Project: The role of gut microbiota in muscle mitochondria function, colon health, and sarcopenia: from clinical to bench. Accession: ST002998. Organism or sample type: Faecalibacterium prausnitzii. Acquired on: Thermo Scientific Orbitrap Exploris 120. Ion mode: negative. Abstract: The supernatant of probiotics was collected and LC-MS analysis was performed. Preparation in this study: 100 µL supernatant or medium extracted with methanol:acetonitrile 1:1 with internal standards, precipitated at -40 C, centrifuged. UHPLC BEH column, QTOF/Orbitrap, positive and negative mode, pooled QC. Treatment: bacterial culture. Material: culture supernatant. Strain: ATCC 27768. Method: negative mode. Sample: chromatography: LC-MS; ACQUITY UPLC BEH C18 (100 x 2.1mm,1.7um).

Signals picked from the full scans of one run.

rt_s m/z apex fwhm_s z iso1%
206 1002.6 7.5e5 3 - -
206 809.5 6.5e5 3 - -
206 616.0 6.4e5 6 - -
206 1016.6 6.4e5 3 - -
206 288.0 6.3e5 5 - -
206 765.5 4.1e5 7 - -
207 70.3 2.9e6 4 - -
207 1067.0 2.7e6 4 1 29
207 411.0 1.9e6 6 - -
207 79.4 1.6e6 4 - -
207 809.0 1.6e6 3 - -
207 698.0 1.6e6 3 - -
207 891.0 1.6e6 3 - -
207 780.0 1.5e6 3 - -
207 1149.0 1.1e6 5 1 83
207 682.4 1.1e6 5 - -
207 920.5 9.9e5 3 - -
207 973.0 9.9e5 3 - -
207 961.6 9.9e5 3 - -
207 833.0 9.5e5 3 - -
207 944.0 8.5e5 3 - -
207 862.0 8.3e5 4 - -
207 850.5 8.1e5 3 - -
207 891.5 7.6e5 3 - -
207 537.0 5.5e5 5 - -
207 797.4 5.4e5 5 - -
207 70.4 4.8e5 3 - -
207 915.0 4.8e5 5 - -
207 944.5 4.6e5 3 - -
207 671.5 4.4e5 6 - -
207 96.7 3.1e5 3 - -
208 212.1 2.5e6 4 - -
208 591.0 1.8e6 5 - -
208 750.9 1.5e6 4 1 36
208 639.1 1.4e6 3 - -
208 475.1 1.4e6 5 - -
208 557.1 1.3e6 3 - -
208 1009.0 1.2e6 4 - -
208 376.1 1.1e6 2 - -
208 927.0 9.6e5 5 - -
208 1091.0 8.9e5 5 - -
208 932.5 8.7e5 3 - -
208 294.1 8.6e5 4 - -
208 862.5 7.9e5 5 - -
208 698.5 7.8e5 3 - -
208 779.0 6.6e5 6 - -
208 845.0 6.4e5 6 - -
208 669.0 6.3e5 5 - -
208 956.0 6.2e5 3 - -
208 452.0 6.1e5 5 - -
208 861.0 5.8e5 3 - -
208 768.5 5.5e5 4 - -
208 874.0 5.1e5 5 - -
208 697.0 4.7e5 6 - -
208 82.0 4.1e5 4 - -
208 1102.1 2.6e5 5 - -
208 423.1 2.6e6 2 - -
208 587.1 2.4e6 2 - -
208 856.1 2.1e6 3 1 33
208 341.1 1.9e6 5 - -
208 181.0 1.7e6 5 - -
208 669.1 1.7e6 2 - -
208 263.0 1.2e6 7 - -
208 938.1 1.1e6 3 - -
208 183.0 1.1e6 4 - -
208 751.2 1.0e6 3 1 52
208 550.1 9.0e5 3 - -
208 780.5 8.5e5 3 - -
208 187.1 8.0e5 5 - -
208 403.0 4.5e5 7 - -
209 298.1 2.4e6 3 - -
209 441.2 1.5e6 3 - -
209 380.1 9.4e5 2 - -
209 564.2 6.6e5 3 - -
209 443.2 6.5e5 5 - -
209 615.0 4.2e5 2 - -
210 99.0 2.6e6 7 - -
210 422.2 1.3e6 5 - -
210 213.0 1.2e6 2 - -
210 542.2 1.1e6 3 - -
210 1091.6 6.4e5 2 - -
210 591.2 6.2e5 3 - -
210 158.0 5.5e5 5 - -
210 573.3 4.2e5 3 - -
210 226.1 2.8e6 3 - -
210 399.2 1.6e6 3 1 19
210 131.0 1.2e6 3 - -
210 392.1 1.1e6 3 - -
210 403.2 9.3e5 5 - -
210 255.1 9.0e5 3 - -
210 472.2 8.8e5 3 - -
210 459.1 7.8e5 3 - -
210 756.3 4.5e5 3 - -
210 1091.1 4.3e5 3 - -
210 513.8 3.2e5 4 - -
211 356.1 2.7e6 3 - -
211 195.1 2.1e6 3 - -
211 269.1 1.8e6 3 - -
211 228.1 1.7e6 3 - -
211 569.3 1.4e6 4 1 35
211 534.3 1.1e6 3 - -
211 250.1 9.7e5 4 - -
211 378.1 9.6e5 2 - -
211 337.1 9.1e5 3 - -
211 528.3 8.8e5 2 - -
211 210.1 8.5e5 2 - -
211 705.3 7.6e5 2 1 27
211 287.1 7.3e5 5 - -
211 255.6 5.0e5 3 - -
211 636.4 4.6e5 5 - -
211 220.1 4.1e5 3 - -
211 555.2 3.7e5 3 - -
211 402.1 3.1e5 5 - -
211 149.0 3.0e5 5 - -
211 147.0 2.8e5 2 - -
211 297.1 2.4e5 5 - -
211 279.6 2.3e5 5 - -
211 72.0 2.2e5 4 - -
211 520.3 1.5e5 7 - -
212 512.3 2.7e6 4 1 29
212 688.3 1.8e6 4 1 48
212 369.2 1.3e6 3 - -
212 363.1 1.2e6 4 - -
212 430.2 4.2e5 3 - -
212 770.4 4.0e5 3 1 49
212 730.3 2.4e5 3 - -
212 523.2 1.5e6 3 1 29
212 351.1 1.2e6 5 1 32
212 605.3 1.2e6 3 1 33
212 452.7 1.1e6 3 - -
212 1028.5 1.1e6 4 - -
212 273.1 1.1e6 6 - -
212 332.7 1.1e6 3 - -
212 292.1 7.2e5 5 1 27
212 453.2 4.8e5 3 - -
212 338.1 4.4e5 4 - -
212 630.3 4.2e5 5 - -
212 339.1 3.8e5 5 - -
212 657.3 3.8e5 5 - -
212 542.8 3.6e5 3 - -
212 431.2 3.2e5 4 - -
212 323.1 2.8e5 4 - -
212 163.0 2.8e5 6 - -
212 497.1 2.7e5 3 - -
212 336.1 2.4e5 5 - -
213 272.2 2.7e6 3 - -
213 227.1 7.4e5 4 - -
213 314.1 6.2e5 7 - -
213 415.2 5.9e5 3 - -
213 655.3 4.9e5 3 - -
213 184.1 4.4e5 5 - -
213 660.3 4.1e5 5 1 57
213 539.3 3.1e5 9 - -
213 354.2 3.0e5 5 - -
213 391.2 2.9e5 3 - -
213 404.2 2.5e5 13 - -
213 715.3 2.2e5 6 1 58
213 160.1 1.8e5 3 - -
213 144.0 1.7e5 5 - -
213 126.0 1.3e5 7 - -
214 281.1 2.6e6 5 - -
214 525.2 2.5e6 3 1 17
214 428.2 1.3e6 4 - -
214 343.1 1.0e6 5 - -
214 199.0 8.6e5 2 - -
214 215.1 8.0e5 4 - -
214 1041.6 7.7e5 4 1 59
214 1042.1 7.4e5 5 - -
214 221.1 4.7e5 5 - -
214 275.1 3.2e5 7 - -
214 294.1 3.0e5 3 - -
214 533.2 3.0e5 3 - -
214 390.2 2.8e5 11 - -
214 135.0 2.1e5 4 - -
214 819.4 1.7e5 5 - -
214 652.8 1.5e5 5 - -
214 823.9 2.3e6 3 1 38
214 824.4 2.1e6 3 1 23
214 156.0 2.0e6 3 - -
214 511.2 9.0e5 5 - -
214 285.1 9.0e5 3 - -
214 128.0 7.8e5 8 - -
214 458.2 5.2e5 7 - -
214 581.3 4.9e5 2 - -
214 552.3 3.3e5 5 - -
214 601.3 2.8e5 4 - -
214 529.2 2.6e5 6 - -
214 327.1 2.3e5 5 - -
214 653.3 1.6e5 4 - -
214 136.1 1.5e5 4 - -
215 190.1 2.3e6 7 - -
215 251.1 1.1e6 3 - -
215 549.3 1.1e6 3 1 36
215 230.1 8.0e5 5 - -
215 129.1 7.5e5 3 - -
215 840.4 7.5e5 3 - -
215 577.3 5.9e5 3 - -
215 654.4 5.7e5 3 - -
215 328.1 4.4e5 4 - -
215 401.2 4.3e5 8 - -
